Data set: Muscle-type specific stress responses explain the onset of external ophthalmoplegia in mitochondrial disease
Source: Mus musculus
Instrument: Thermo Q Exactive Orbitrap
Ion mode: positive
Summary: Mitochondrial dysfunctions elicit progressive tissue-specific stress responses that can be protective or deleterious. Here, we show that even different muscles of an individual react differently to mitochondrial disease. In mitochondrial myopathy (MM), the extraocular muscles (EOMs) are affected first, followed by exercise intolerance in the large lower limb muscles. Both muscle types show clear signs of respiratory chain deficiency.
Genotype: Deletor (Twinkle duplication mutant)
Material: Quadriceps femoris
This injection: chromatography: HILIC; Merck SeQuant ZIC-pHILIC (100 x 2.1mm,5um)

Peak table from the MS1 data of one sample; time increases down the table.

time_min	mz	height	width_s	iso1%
3.55	204.196	5.6e5	19	-
3.55	241.155	2.9e5	32	-
3.55	142.086	1.7e5	7	-
3.57	309.227	4.1e5	25	-
3.57	252.189	1.3e5	19	-
3.59	82.053	2.3e6	33	-
3.59	147.113	1.5e5	16	-
3.61	122.097	1.5e5	13	-
3.63	74.096	2.9e6	7	-
3.63	244.264	8.7e5	19	19
3.63	215.126	4.6e5	26	-
3.63	104.107	3.4e5	19	-
3.63	260.222	1.8e5	8	-
3.65	144.982	6.9e5	5	-
3.65	102.091	6.5e5	7	-
3.65	273.167	5.6e5	39	-
3.65	210.149	2.2e5	3	-
3.65	248.222	2.0e5	28	-
3.67	190.180	2.1e6	7	-
3.67	146.118	3.9e5	9	-
3.67	384.295	3.4e5	12	-
3.67	287.052	2.5e5	5	-
3.67	326.254	2.5e5	23	-
3.69	182.154	1.9e6	6	-
3.69	239.139	9.4e5	14	-
3.69	346.222	6.1e5	5	-
3.69	129.052	3.8e5	6	-
3.69	310.222	3.7e5	7	-
3.69	84.080	2.1e5	14	-
3.71	162.058	2.9e6	5	-
3.71	85.065	2.6e6	7	-
3.71	62.060	2.2e6	6	-
3.71	232.191	2.2e6	6	-
3.71	80.049	2.0e6	6	-
3.71	105.042	1.6e6	43	-
3.71	189.124	1.5e6	3	-
3.71	175.048	1.3e6	5	-
3.71	381.384	1.3e6	7	-
3.71	402.233	1.3e6	5	-
3.71	184.170	1.3e6	6	-
3.71	96.044	1.3e6	16	-
3.71	57.070	1.1e6	6	-
3.71	297.154	1.1e6	6	-
3.71	310.177	9.8e5	6	-
3.71	203.139	9.6e5	3	-
3.71	251.137	9.3e5	3	-
3.71	261.121	9.2e5	3	-
3.71	210.110	8.7e5	7	-
3.71	170.118	8.3e5	6	-
3.71	119.060	8.1e5	7	-
3.71	157.097	8.1e5	6	-
3.71	332.243	7.8e5	6	-
3.71	188.128	7.7e5	7	-
3.71	164.082	7.4e5	5	-
3.71	161.092	7.3e5	5	-
3.71	202.488	6.9e5	8	-
3.71	128.107	6.9e5	6	-
3.71	176.164	6.8e5	6	-
3.71	201.950	6.5e5	7	-
3.71	202.410	5.8e5	6	-
3.71	304.212	5.5e5	5	-
3.71	146.081	5.5e5	68	-
3.71	62.059	5.2e5	6	-
3.71	223.107	5.2e5	6	-
3.71	171.063	4.9e5	10	-
3.71	57.069	4.8e5	9	-
3.71	79.042	4.4e5	9	-
3.71	200.165	3.6e5	10	-
3.73	253.128	2.4e6	6	-
3.73	287.061	2.0e6	6	-
3.73	221.051	1.9e6	6	-
3.73	116.107	1.1e6	7	-
3.73	118.123	8.9e5	6	-
3.73	178.159	8.1e5	6	-
3.73	97.040	7.2e5	161	-
3.73	219.134	6.8e5	7	-
3.73	201.874	6.5e5	7	-
3.73	156.138	6.1e5	9	-
3.73	58.065	6.0e5	7	-
3.73	97.076	5.0e5	8	-
3.73	167.093	4.7e5	5	-
3.73	78.034	4.6e5	8	-
3.73	176.038	4.4e5	7	-
3.73	316.212	4.2e5	5	-
3.73	180.102	3.7e5	6	-
3.73	106.029	3.5e5	9	-
3.73	172.133	3.1e5	10	-
3.73	58.065	2.9e5	10	-
3.73	91.687	2.5e5	10	-
3.74	69.060	9.2e5	3	-
3.74	202.107	7.3e5	10	-
3.74	123.018	5.6e5	8	-
3.74	59.049	2.6e5	12	-
3.76	70.042	2.5e6	3	-
3.76	127.087	1.1e6	7	-
3.76	124.076	6.7e5	6	-
3.76	297.144	4.2e5	3	-
3.78	106.972	2.7e6	40	-
3.78	158.154	2.3e6	22	-
3.78	252.928	2.0e6	81	-
3.78	153.066	1.6e6	9	-
3.78	121.040	1.6e6	6	-
3.78	207.134	1.5e6	5	-
3.78	226.129	1.4e6	6	-
3.78	526.883	8.9e5	37	-
3.78	174.149	7.9e5	7	-
3.78	60.045	7.2e5	7	-
3.78	130.958	6.3e5	82	-
3.78	358.918	5.6e5	69	-
3.78	297.105	5.1e5	6	-
3.78	215.126	4.3e5	32	-
3.78	163.096	3.9e5	6	-
3.78	159.014	3.8e5	6	-
3.78	275.123	3.0e5	6	-
3.78	167.074	2.6e5	5	-
3.78	140.071	2.5e5	3	-
3.80	318.900	2.8e6	77	-
3.80	250.093	2.4e6	7	-
3.80	380.900	1.6e6	75	-
3.80	144.138	1.3e6	5	-
3.80	430.389	1.1e6	16	30
3.80	464.883	8.4e5	32	-
3.80	140.082	5.5e5	8	-
3.80	183.042	4.0e5	3	-
3.80	610.865	2.9e5	21	-
3.80	159.065	1.9e5	5	-
3.80	101.060	1.2e5	18	-
3.82	269.161	7.4e5	15	-
3.82	142.072	7.2e5	7	-
3.82	149.071	6.1e5	7	-
3.82	486.865	5.5e5	32	-
3.82	114.091	3.3e5	21	-
3.82	176.092	1.9e5	6	-
3.82	243.134	1.3e5	6	-
3.82	219.215	1.3e5	7	-
3.84	126.055	1.1e6	7	-
3.84	168.066	7.3e5	8	9
3.84	124.039	6.2e5	8	-
3.84	138.066	4.9e5	18	-
3.84	548.865	4.5e5	32	-
3.84	377.142	4.1e5	8	-
3.84	208.133	3.0e5	7	-
3.84	150.055	2.3e5	10	-
3.84	355.160	2.2e5	7	-
3.84	244.264	2.2e5	6	-
3.84	170.092	1.9e5	14	-
3.84	337.149	1.8e5	7	-
3.84	372.186	1.6e5	7	-
3.84	209.154	1.5e5	29	-
3.84	70.065	1.5e5	16	-
3.84	139.123	1.4e5	8	-
3.86	106.086	1.7e6	8	-
3.86	144.982	7.1e5	41	-
3.86	204.187	4.5e5	6	-
3.86	178.053	3.1e5	7	-
3.86	178.045	3.1e5	7	-
3.86	146.980	2.9e5	41	-
3.86	228.232	2.7e5	39	-
3.86	65.019	2.6e5	49	-
3.86	231.079	2.5e5	8	-
3.86	138.055	2.4e5	12	-
3.86	170.950	1.8e5	14	-
3.86	201.073	1.7e5	9	-
3.86	166.050	1.3e5	12	-
3.88	340.882	2.9e6	76	-
3.88	116.071	1.5e6	11	7
3.88	442.901	2.8e5	34	-
3.88	151.061	2.3e5	8	-
3.88	247.129	2.0e5	8	-
3.88	171.099	1.6e5	7	-
3.88	284.331	1.5e5	19	-
3.88	196.118	1.4e5	7	-
3.88	193.134	1.3e5	32	-
3.90	156.102	5.0e5	9	-
3.90	208.001	2.2e5	12	-
3.90	199.073	2.1e5	11	-
3.90	196.094	1.7e5	11	-
3.90	221.055	1.4e5	7	-
3.90	338.342	1.3e5	20	-
3.92	100.076	1.0e6	81	-
3.92	142.086	9.4e5	9	-
3.92	178.107	6.5e5	11	-
3.92	109.032	5.2e5	6	-
3.92	174.113	5.0e5	13	17
3.92	164.038	3.4e5	9	-
3.92	112.087	3.2e5	26	-
3.92	139.073	2.6e5	12	-
3.92	129.079	2.5e5	9	-
3.92	99.092	1.7e5	16	-
3.92	111.055	1.5e5	18	-
3.92	117.066	1.5e5	14	-
3.94	249.145	1.3e6	13	15
3.94	266.139	8.2e5	12	16
3.94	121.051	8.1e5	7	-
3.94	160.097	7.7e5	12	-
3.94	424.864	4.2e5	36	-
3.94	187.108	2.2e5	12	-
3.94	252.109	1.7e5	12	-
3.94	266.983	1.7e5	8	-
3.94	118.123	1.3e5	8	-
3.96	380.875	8.1e5	39	-
3.96	273.167	3.4e5	97	-
3.96	446.846	3.2e5	27	-
3.98	128.949	5.3e5	18	-
3.98	201.011	3.4e5	11	-
3.98	570.847	2.0e5	28	-
3.98	171.074	1.8e5	12	-
3.98	246.145	1.5e5	16	-
4.00	224.128	1.5e6	141	-
4.00	169.061	1.2e6	14	11
4.00	208.939	7.9e5	33	-
4.00	162.058	6.4e5	8	-
4.00	128.949	5.9e5	21	-
4.00	190.107	5.8e5	82	-
4.00	181.053	5.4e5	8	-
4.00	194.118	4.9e5	72	-
4.00	163.112	2.9e5	34	-
4.00	172.116	2.8e5	77	-
4.00	203.035	2.3e5	8	-
4.00	203.223	2.3e5	34	-
4.00	212.033	1.9e5	89	-
4.00	168.939	1.9e5	23	-
4.00	183.102	1.8e5	29	-
4.00	168.938	1.8e5	7	-
4.00	170.154	1.7e5	11	-
4.00	259.173	1.5e5	20	-
4.00	349.223	1.3e5	15	-
4.00	117.055	1.3e5	13	-
4.00	189.073	1.3e5	22	-
4.02	189.123	2.4e5	18	-
4.04	402.358	1.4e6	32	28
4.04	358.893	2.9e5	43	-
4.06	106.972	2.2e6	5	-
4.06	283.140	1.5e6	15	13
4.06	402.882	1.1e6	75	-
4.06	353.352	3.0e5	29	28
4.06	206.081	2.3e5	13	-
4.06	217.118	1.6e5	15	-
4.06	273.142	1.4e5	15	-
4.08	85.028	1.9e5	11	-
4.08	102.055	1.8e5	8	-
4.08	252.157	1.3e5	13	-
4.09	313.038	5.9e5	11	-
4.09	241.105	4.3e5	12	-
4.09	376.233	2.6e5	29	-
4.09	113.071	2.4e5	8	-
4.09	217.107	2.3e5	82	-
4.09	212.103	1.8e5	22	-
4.11	273.046	1.0e6	12	-
4.11	232.167	4.4e5	12	-
4.11	232.164	3.5e5	14	-
4.11	379.010	2.5e5	9	-
4.11	441.010	1.6e5	9	-
4.13	357.028	1.4e5	11	-
4.15	69.045	1.5e6	9	-
4.15	58.065	2.1e5	30	-
4.15	198.185	1.8e5	76	-
4.15	254.136	1.4e5	16	-
4.15	245.096	1.2e5	9	-
4.17	240.102	2.6e6	13	-
4.17	106.972	2.0e6	18	-
4.17	171.149	6.4e5	119	-
4.17	179.093	4.4e5	12	-
4.17	173.081	3.6e5	15	-
4.17	172.097	2.8e5	11	-
4.17	233.152	2.8e5	13	-
4.17	85.028	2.3e5	8	-
4.17	445.078	2.0e5	16	-
4.17	329.005	1.7e5	28	-
4.17	151.097	1.5e5	67	-
4.19	401.114	1.5e6	16	-
4.19	423.096	6.7e5	14	18
4.19	74.060	4.5e5	47	-
4.19	359.104	3.3e5	51	-
4.19	304.300	2.5e5	28	-
4.19	126.078	1.7e5	8	-
4.19	467.059	1.6e5	6	-
4.19	303.137	1.3e5	19	-
4.19	148.982	1.3e5	8	-
4.19	254.102	1.2e5	14	-
4.21	110.060	5.7e5	11	-
4.21	75.055	2.3e5	11	-
4.25	134.060	5.0e5	13	-
4.25	128.958	4.5e5	60	-
4.25	122.081	2.4e5	11	-
4.25	257.981	2.3e5	13	-
4.25	402.117	2.3e5	21	-
4.25	416.212	1.7e5	29	-
4.25	158.118	1.6e5	19	-
4.25	128.962	1.3e5	8	-
4.27	59.061	7.9e5	121	-
4.27	331.209	2.6e5	97	-
4.27	311.127	2.3e5	18	-
4.27	132.066	1.7e5	12	-
4.27	297.973	1.4e5	9	-
4.27	60.056	1.3e5	13	-
4.29	348.064	1.3e5	15	-
4.31	220.109	4.4e5	13	-
4.33	304.074	1.0e6	18	13
4.33	100.039	4.9e5	9	-
4.33	117.066	3.5e5	12	-
4.33	175.108	2.7e5	16	-
4.33	326.056	1.8e5	18	-
4.33	98.024	1.5e5	13	-
4.33	374.326	1.4e5	32	-
4.33	240.028	1.4e5	14	-
4.35	264.082	2.7e6	18	11
4.35	134.027	1.5e6	15	6
4.35	296.993	9.7e5	15	12
4.35	370.046	5.6e5	18	-
4.35	196.064	3.6e5	14	-
4.35	139.048	3.5e5	14	-
4.35	246.115	2.8e5	19	-
4.35	358.994	2.3e5	16	-
4.35	432.046	2.3e5	12	-
4.35	464.958	2.1e5	18	-
4.35	454.028	1.9e5	14	-
4.35	392.028	1.8e5	15	-
4.35	140.082	1.6e5	22	-
4.35	120.066	1.5e5	9	-
4.35	89.071	1.4e5	47	-
4.37	213.011	2.2e6	16	-
4.37	184.097	1.7e6	15	11
4.37	234.077	1.4e6	54	9
4.37	230.139	7.5e5	15	-
4.37	253.004	7.4e5	16	8
4.37	191.029	7.3e5	15	-
4.37	194.085	6.6e5	77	-
4.37	318.975	6.5e5	15	-
4.37	286.064	4.1e5	15	-
4.37	129.055	3.2e5	13	-
4.37	336.986	3.0e5	14	-
4.37	169.047	2.4e5	15	-
4.37	275.011	2.1e5	14	-
4.37	253.128	1.8e5	12	-
4.37	358.968	1.5e5	16	-
4.37	486.940	1.3e5	11	-
4.37	138.022	1.3e5	6	-
4.39	106.972	2.0e6	8	-
4.39	86.096	1.5e6	22	7
4.39	179.118	1.6e5	13	-
4.41	132.102	1.7e6	25	8
4.41	156.999	2.9e5	11	-
4.41	221.116	2.1e5	19	-
4.41	247.115	1.9e5	12	-
4.41	234.133	1.6e5	57	-
4.43	82.053	1.9e6	19	-
4.43	276.181	1.4e6	16	14
4.43	231.022	1.2e6	16	-
4.43	402.958	2.7e5	20	-
4.43	275.110	2.3e5	13	-
4.43	214.014	1.5e5	19	-
4.43	376.223	1.3e5	23	-
4.43	182.048	1.2e5	30	-
4.45	380.976	3.8e5	18	-
4.45	162.113	1.8e5	12	-
4.45	242.284	1.4e5	39	-
4.46	295.140	6.0e5	21	-
4.46	309.184	3.0e5	26	-
4.46	136.076	1.4e5	15	-
4.46	331.166	1.3e5	13	-
4.48	327.008	1.6e5	75	-
4.48	260.149	1.4e5	18	-
4.50	157.058	1.9e5	11	-
4.52	106.972	2.0e6	6	-
4.52	132.077	3.3e5	42	-
4.52	123.117	2.6e5	34	-
4.52	176.029	1.6e5	16	-
4.52	67.029	1.4e5	28	-
4.54	144.066	3.9e5	34	-
4.56	259.173	5.0e5	25	-
4.56	128.949	4.4e5	21	-
4.58	281.295	1.8e5	39	-
4.58	257.113	1.8e5	16	-
4.60	132.066	5.1e5	23	-
4.60	269.101	3.0e5	16	-
4.60	99.055	2.3e5	14	-
4.60	156.954	2.2e5	12	-
4.60	196.947	1.8e5	14	-
4.62	301.140	2.3e6	22	-
4.62	274.165	3.4e5	18	-
4.64	323.121	3.2e5	23	-
4.66	255.145	5.3e5	35	-
4.66	112.039	3.7e5	9	-
4.70	139.073	3.7e5	12	-
4.70	72.081	3.7e5	12	-
4.70	147.113	1.5e5	76	-
4.72	82.053	2.1e6	12	-
4.72	61.040	7.6e5	83	-
4.72	302.143	3.5e5	22	14
4.72	70.065	1.5e5	9	-
4.74	149.092	3.8e5	11	-
4.74	234.982	1.4e5	21	-
4.76	187.058	2.6e6	16	5
4.76	118.086	2.6e6	41	-
4.76	171.076	2.5e6	30	8
4.76	124.112	2.0e6	13	10
4.76	182.102	2.0e6	16	5
4.76	104.071	1.8e6	78	5
4.76	165.076	1.6e6	19	8
